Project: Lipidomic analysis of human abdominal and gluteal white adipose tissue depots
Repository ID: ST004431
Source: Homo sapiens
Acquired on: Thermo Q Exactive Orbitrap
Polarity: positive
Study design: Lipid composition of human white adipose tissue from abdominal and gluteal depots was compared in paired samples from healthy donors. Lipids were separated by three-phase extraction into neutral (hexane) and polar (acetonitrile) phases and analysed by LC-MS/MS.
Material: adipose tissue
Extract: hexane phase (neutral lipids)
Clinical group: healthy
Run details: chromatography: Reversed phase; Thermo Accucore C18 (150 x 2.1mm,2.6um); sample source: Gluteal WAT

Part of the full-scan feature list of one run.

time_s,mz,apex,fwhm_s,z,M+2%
1723,448.3514,1.0e5,107,-,-
1723,279.1806,9.6e4,115,-,-
1725,328.3582,1.1e5,338,-,-
1728,452.2349,9.7e4,27,-,-
1728,711.5982,9.5e4,72,-,-
1731,699.2575,2.5e5,519,-,-
1731,637.3066,2.2e5,493,-,-
1731,521.4580,9.8e4,53,-,-
1731,699.7976,8.8e4,35,-,-
1733,377.3272,1.1e5,371,-,-
1733,648.4642,8.4e4,37,-,-
1733,470.3340,8.2e4,35,-,-
1736,277.1289,2.1e5,519,-,-
1736,563.8229,1.4e5,360,-,-
1739,863.7543,1.1e5,40,-,-
1739,497.8322,9.3e4,37,-,-
1739,550.2193,9.1e4,27,-,-
1741,282.2798,9.7e4,32,-,-
1741,341.2329,9.0e4,40,-,-
1744,268.2124,1.5e5,492,-,-
1744,896.7210,1.0e5,74,-,-
1744,552.5081,1.0e5,138,-,-
1744,260.9496,8.9e4,19,-,-
1744,272.2226,8.5e4,43,-,-
1744,615.4864,8.2e4,27,-,-
1747,538.8009,1.5e5,371,-,-
1747,351.2534,1.0e5,117,-,-
1749,411.1730,1.9e5,501,-,-
1749,619.3534,9.6e4,96,-,-
1749,532.3859,8.8e4,29,-,-
1752,625.2385,2.4e5,540,-,-
1752,527.4359,1.6e5,506,-,-
1752,495.8352,1.5e5,404,-,-
1752,469.3941,1.2e5,390,-,-
1752,702.5381,9.9e4,200,-,-
1752,294.2151,9.8e4,101,-,-
1752,668.5478,9.5e4,19,-,-
1752,335.2575,9.1e4,45,-,-
1752,303.1585,8.8e4,21,-,-
1755,424.3642,3.7e5,577,-,-
